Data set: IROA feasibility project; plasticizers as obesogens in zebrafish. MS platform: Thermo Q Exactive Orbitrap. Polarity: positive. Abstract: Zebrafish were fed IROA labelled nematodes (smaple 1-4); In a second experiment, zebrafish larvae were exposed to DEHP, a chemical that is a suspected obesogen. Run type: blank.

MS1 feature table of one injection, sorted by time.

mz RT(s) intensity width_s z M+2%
71.085 904 1.8e4 2 - -
434.479 905 2.9e4 6 - -
84.058 905 4.4e4 3 - -
760.573 905 2.5e4 82 - -
526.430 905 1.9e4 4 - -
111.522 905 3.0e4 8 - -
321.239 905 2.0e4 3 - -
316.284 905 1.8e4 3 - -
299.256 906 9.0e4 3 1 -
269.190 906 2.8e4 3 - -
255.231 906 3.9e4 25 1 -
268.081 906 2.2e4 3 - -
228.232 907 2.0e4 5 - -
365.152 907 1.9e4 16 - -
380.244 907 2.1e4 3 - -
366.226 908 9.3e4 3 1 -
71.085 908 3.2e4 14 - -
113.133 908 2.6e4 3 - -
394.256 908 2.1e4 3 - -
84.058 908 4.3e4 1 - -
219.065 908 3.4e4 3 - -
271.227 908 2.9e4 3 - -
253.215 908 3.2e4 4 - -
81.521 909 4.7e4 7 - -
83.056 909 1.9e4 2 - -
285.278 910 3.6e4 4 - -
482.405 910 2.7e4 4 - -
90.507 910 2.7e4 2 - -
780.553 910 2.1e4 55 - -
786.586 910 2.3e4 76 - -
322.270 911 2.0e4 3 - -
628.193 911 2.1e4 6 1 41
84.058 912 4.9e4 3 - -
88.076 912 1.4e5 12 - -
438.284 912 9.0e4 3 1 -
253.288 912 5.5e4 14 - -
808.579 912 1.7e4 56 - -
466.315 912 1.6e4 3 - -
143.106 912 6.2e4 3 - -
403.247 912 4.8e4 3 1 -
183.210 912 2.2e4 15 - -
111.522 913 3.4e4 30 - -
312.325 913 3.9e4 14 1 -
167.034 913 3.2e4 6 - -
90.507 913 2.8e4 2 - -
221.153 914 1.1e5 3 1 -
280.263 914 4.8e4 3 1 -
90.507 914 2.6e4 3 - -
132.531 914 1.9e4 14 - -
102.535 915 2.5e4 2 - -
252.159 915 2.0e4 2 - -
795.610 915 1.9e4 22 - -
438.379 915 4.0e4 4 1 -
150.026 915 1.6e4 6 - -
424.306 916 4.7e4 3 1 -
452.337 916 2.8e4 2 1 -
129.127 916 2.4e4 3 - -
84.058 916 4.8e4 8 - -
465.331 916 1.9e4 2 - -
438.322 916 1.8e4 2 - -
81.520 916 4.6e4 3 - -
120.025 916 1.6e4 25 - -
85.076 916 9.1e4 1 - -
88.076 917 1.3e5 1 - -
102.535 917 3.4e4 4 - -
88.076 918 1.3e5 4 - -
90.507 918 2.6e4 7 - -
81.520 918 4.2e4 4 - -
433.992 918 4.0e4 5 - -
283.262 919 4.0e4 4 1 -
90.977 919 9.3e4 93 - -
94.065 921 5.0e4 325 - -
399.306 921 2.2e4 5 - -
378.335 921 3.8e4 3 - -
377.324 921 2.4e4 4 - -
700.592 921 1.8e4 13 - -
394.353 921 5.8e4 5 1 -
338.342 921 5.7e4 9 - -
356.353 921 3.9e4 3 - -
378.331 921 3.2e4 3 - -
102.535 922 2.5e4 1 - -
323.258 922 1.6e4 3 - -
197.190 923 2.6e4 46 - -
434.465 923 3.9e4 4 - -
777.233 923 1.9e4 10 1 -
81.520 923 3.8e4 11 - -
227.200 923 3.7e4 4 - -
199.205 923 1.8e4 7 - -
84.058 924 4.4e4 4 - -
776.227 924 2.1e4 17 - -
299.257 925 2.3e4 5 - -
339.345 926 1.7e4 3 - -
317.268 926 1.6e4 3 - -
356.353 926 4.4e4 3 - -
378.334 926 3.5e4 3 1 -
102.535 926 2.6e4 4 - -
85.076 926 9.4e4 1 - -
217.159 926 5.3e4 3 - -
327.325 926 3.8e4 45 - -
355.282 926 3.2e4 4 - -
72.081 926 3.2e4 133 - -
350.325 927 6.4e4 4 1 60
333.299 927 4.0e4 3 1 -
332.344 927 2.2e4 6 - -
90.507 927 2.5e4 4 - -
165.090 927 1.7e4 3 - -
228.232 927 4.5e4 4 1 -
225.091 928 2.8e4 3 - -
90.526 929 9.8e4 5 - -
167.034 929 4.0e4 3 - -
102.535 929 2.6e4 4 - -
279.158 930 1.1e5 4 1 -
85.076 930 1.1e5 1 - -
90.507 930 3.2e4 5 - -
377.230 930 1.8e4 3 - -
407.278 930 7.9e4 3 1 -
429.261 930 6.5e4 3 1 -
394.205 930 2.2e4 12 - -
389.266 930 1.7e4 3 - -
251.047 930 8.9e4 3 1 -
459.244 930 4.6e4 59 - -
363.172 930 2.8e4 3 - -
235.205 930 2.0e4 4 - -
90.976 931 1.0e5 11 - -
80.948 931 7.4e4 116 - -
297.241 932 2.0e4 4 - -
85.076 932 1.1e5 1 - -
81.045 932 8.8e4 14 - -
123.080 932 2.5e4 1 - -
314.268 932 2.4e4 3 - -
628.193 933 2.2e4 5 - -
269.246 933 2.9e4 14 - -
794.604 933 2.9e4 9 - -
539.486 933 1.6e4 24 - -
112.087 934 2.4e4 30 - -
686.198 934 2.2e4 28 - -
84.058 934 4.9e4 2 - -
146.071 934 1.6e4 18 - -
286.309 934 5.0e4 5 - -
289.273 934 4.1e4 3 - -
684.205 934 4.0e4 43 - -
685.199 934 2.9e4 37 - -
102.535 934 2.2e4 6 - -
211.206 934 2.0e4 29 - -
81.520 935 3.4e4 4 - -
700.596 935 1.6e4 8 - -
135.080 935 8.1e4 3 - -
119.086 935 4.0e4 3 - -
113.071 935 3.4e4 21 - -
311.255 935 2.9e4 4 - -
306.299 935 2.5e4 3 - -
85.076 936 1.1e5 1 - -
433.992 936 4.3e4 8 - -
84.058 936 4.3e4 3 - -
393.296 936 2.4e4 8 - -
927.268 936 2.2e4 7 - -
407.182 936 2.0e4 16 - -
101.044 936 1.6e4 20 - -
88.076 936 1.3e5 9 - -
377.230 936 2.2e4 3 - -
399.214 936 2.2e4 3 - -
311.294 937 1.2e5 3 1 -
371.314 937 5.7e4 8 1 -
328.320 937 3.1e4 3 - -
333.276 937 3.0e4 3 1 -
433.979 937 3.3e4 3 - -
476.327 938 3.2e4 8 1 -
102.068 938 1.7e4 22 - -
459.299 938 2.8e4 9 1 -
299.257 938 1.9e4 5 - -
88.076 938 1.2e5 2 - -
85.076 938 8.6e4 2 - -
924.270 939 5.1e4 29 - -
199.205 939 2.1e4 9 - -
722.574 939 1.6e4 4 - -
926.272 939 3.9e4 16 1 38
111.092 939 2.8e4 69 - -
102.535 940 2.0e4 4 - -
73.044 940 1.8e4 12 - -
190.071 940 6.0e4 3 - -
167.055 940 4.2e4 3 - -
81.520 940 2.9e4 3 - -
562.127 940 2.7e4 3 1 -
224.063 940 2.4e4 3 - -
225.060 940 2.3e4 2 - -
519.139 941 1.3e5 3 1 37
88.076 941 1.2e5 1 - -
537.148 941 7.9e4 3 1 37
84.058 941 4.9e4 4 - -
568.188 941 4.6e4 3 1 35
149.044 941 3.8e4 3 - -
582.208 941 3.8e4 3 1 32
355.069 941 3.2e4 3 1 -
297.080 941 3.9e4 4 - -
446.121 941 2.5e4 8 - -
454.241 941 1.7e4 22 - -
393.199 941 5.1e4 41 - -
387.130 941 2.4e4 4 - -
126.077 941 1.6e4 10 - -
700.592 942 1.8e4 3 - -
925.270 942 4.5e4 31 - -
81.520 942 3.5e4 2 - -
429.260 942 2.2e4 5 - -
927.274 942 2.8e4 5 - -
94.040 942 2.5e4 53 - -
410.228 942 2.2e4 37 - -
760.224 942 2.2e4 14 - -
213.160 942 2.1e4 231 - -
705.581 942 1.8e4 8 - -
71.085 943 4.0e4 1 - -
123.080 943 2.3e4 1 - -
74.096 943 5.7e4 219 - -
406.337 943 1.9e4 3 - -
307.189 943 1.6e4 3 - -
111.522 943 3.4e4 4 - -
101.098 943 1.6e4 31 - -
116.053 943 2.8e4 25 - -
136.062 943 2.0e4 12 - -
208.890 943 1.7e4 20 - -
90.507 944 3.1e4 7 - -
129.066 944 2.8e4 81 - -
769.592 944 2.3e4 26 - -
70.013 944 1.7e4 1 - -
71.085 944 1.1e5 1 - -
121.076 944 2.0e4 2 - -
84.058 944 6.5e4 4 - -
85.101 944 5.0e4 2 - -
163.098 944 2.2e4 2 - -
420.332 944 2.2e4 2 - -
235.205 945 6.2e4 3 - -
81.521 945 5.7e4 3 - -
433.991 945 4.8e4 1 - -
389.267 945 3.9e4 7 - -
794.606 945 3.6e4 15 1 -
806.565 945 3.3e4 23 - -
95.060 945 6.5e4 79 - -
80.050 945 3.3e4 17 - -
122.096 945 2.7e4 2 - -
759.568 945 7.8e4 132 - -
223.884 945 2.5e4 3 - -
85.101 946 5.7e4 1 - -
84.057 946 6.4e4 1 - -
82.945 946 3.5e4 68 - -
111.541 946 2.8e4 2 - -
241.919 946 3.1e4 4 - -
90.526 946 1.2e5 19 - -
219.175 946 7.5e4 3 - -
83.040 946 5.6e4 6 - -
411.211 946 4.7e4 97 - -
325.309 946 4.4e4 29 - -
102.535 946 3.5e4 4 - -
71.083 946 3.4e4 3 - -
352.338 946 2.3e4 1 - -
785.584 947 7.1e4 179 1 -
144.113 947 2.9e4 2 - -
79.388 947 2.4e4 11 - -
90.976 947 1.2e5 15 - -
304.298 947 1.0e5 4 - -
90.507 947 3.8e4 2 - -
108.517 947 2.6e4 3 - -
211.206 947 2.9e4 4 - -
370.355 947 6.4e4 118 - -
241.890 947 6.3e4 1 - -
111.522 948 3.5e4 5 - -
120.025 948 2.4e4 1 - -
81.045 949 1.1e5 1 - -
107.060 949 3.6e4 1 - -
786.585 949 2.0e4 1 - -
313.273 949 6.4e4 3 - -
83.041 949 5.0e4 2 - -
646.538 949 4.8e4 2 - -
110.522 949 2.2e4 2 - -
427.243 949 1.1e5 3 - -
356.351 949 6.8e4 7 - -
394.203 949 2.8e4 1 - -
214.088 949 2.1e4 2 - -
155.106 949 1.9e4 4 - -
331.285 949 9.5e4 3 1 -
83.080 949 5.4e4 9 - -
81.521 949 4.1e4 4 - -
79.385 949 1.6e4 12 - -
405.262 949 1.1e5 3 1 -
270.277 949 4.2e4 3 - -
422.290 950 1.2e5 3 1 -
109.101 950 4.5e4 3 - -
85.101 950 4.3e4 1 - -
243.182 950 3.3e4 2 - -
647.544 950 2.4e4 2 - -
79.029 950 2.2e4 2 - -
413.265 950 1.8e4 2 - -
434.467 950 4.7e4 2 - -
102.535 950 3.0e4 2 - -
195.101 950 2.5e4 1 - -
786.595 950 2.1e4 1 - -
129.091 950 1.8e4 2 - -
85.101 950 3.8e4 4 - -
476.328 950 3.0e4 5 - -
810.598 950 2.8e4 2 - -
102.066 950 2.6e4 1 - -
259.205 950 2.0e4 3 - -
102.055 951 3.1e4 71 - -
183.137 951 2.1e4 1 - -
213.222 951 2.1e4 3 - -
186.980 951 1.6e4 3 - -
243.266 951 4.3e4 3 - -
339.289 951 2.6e4 40 - -
684.204 951 2.6e4 2 - -
927.259 951 2.4e4 9 1 -
722.583 951 1.9e4 2 - -
685.198 951 1.9e4 13 - -
113.071 951 4.3e4 1 - -
170.097 951 2.8e4 71 - -
107.060 951 2.4e4 1 - -
124.051 951 1.6e4 3 - -
301.238 951 1.9e4 3 - -
406.339 952 3.0e4 1 - -
297.279 952 2.0e4 3 - -
159.066 952 1.9e4 2 - -
145.051 952 1.9e4 2 - -
162.102 952 1.8e4 1 - -
145.076 952 1.8e4 1 - -
630.193 952 1.6e4 2 - -
83.080 952 4.2e4 5 - -
628.194 952 3.3e4 4 - -
786.585 952 2.0e4 32 - -
460.245 952 1.6e4 5 - -
90.507 952 3.6e4 2 - -
197.189 952 1.8e4 4 - -
84.058 952 6.8e4 3 - -
243.189 952 3.0e4 3 - -
459.301 952 2.3e4 3 - -
182.985 952 1.7e4 1 - -
98.047 952 1.6e4 3 - -
768.592 953 4.6e4 73 - -
135.091 953 1.9e4 1 - -
629.195 953 1.7e4 3 - -
686.195 953 1.6e4 2 - -
434.480 953 3.2e4 2 - -
83.081 953 3.1e4 2 - -
684.204 953 2.4e4 7 - -
700.594 953 2.2e4 1 - -
101.044 953 1.6e4 5 - -
83.040 953 4.7e4 3 - -
113.017 953 2.5e4 17 - -
122.924 953 2.0e4 3 - -
289.215 953 1.9e4 2 - -
196.151 953 1.7e4 17 - -
795.607 954 1.9e4 2 - -
89.507 954 1.8e4 7 - -
81.520 954 3.2e4 2 - -
241.890 954 2.1e4 3 - -
998.276 955 1.8e4 3 - -
164.930 955 1.8e4 3 - -
242.178 955 6.7e4 1 - -
101.097 955 1.6e4 5 - -
434.466 955 4.6e4 2 - -
384.326 955 1.8e4 2 - -
85.101 956 1.9e4 12 - -
125.986 956 1.8e4 11 - -
169.122 956 1.7e4 50 - -
83.041 956 3.6e4 3 - -
377.230 956 2.7e4 2 - -
700.593 956 1.6e4 5 - -
447.345 956 2.1e4 10 - -
394.257 956 1.7e4 3 - -
399.214 957 1.7e4 2 - -
85.076 957 1.0e5 1 - -
103.061 957 1.9e4 2 - -
281.247 957 1.8e4 4 - -
283.262 957 1.7e4 11 - -
769.593 958 2.2e4 67 - -
111.117 958 1.6e4 14 - -
123.080 958 1.7e4 2 - -
299.257 958 1.7e4 2 - -
126.103 958 1.6e4 1 - -
242.380 958 4.9e4 2 - -
101.098 958 1.6e4 8 - -
90.507 959 2.8e4 5 - -
102.535 959 2.0e4 3 - -
393.330 959 1.6e4 4 - -
242.263 959 7.0e4 6 - -
81.521 960 3.4e4 8 - -
89.507 960 1.6e4 8 - -
88.076 960 1.3e5 24 - -
684.203 960 2.3e4 7 - -
998.290 960 2.1e4 3 - -
80.948 960 9.4e4 43 - -
85.076 960 8.5e4 1 - -
433.990 960 4.8e4 5 - -
100.510 960 1.6e4 5 - -
83.040 960 3.7e4 6 - -
101.044 960 1.8e4 14 - -
408.368 960 1.7e4 3 - -
71.085 961 2.5e4 2 - -
999.292 961 1.6e4 1 - -
454.241 962 1.8e4 47 - -
241.215 962 1.8e4 5 - -
394.204 962 2.1e4 6 - -
346.295 962 2.8e4 3 - -
360.309 962 2.8e4 3 - -
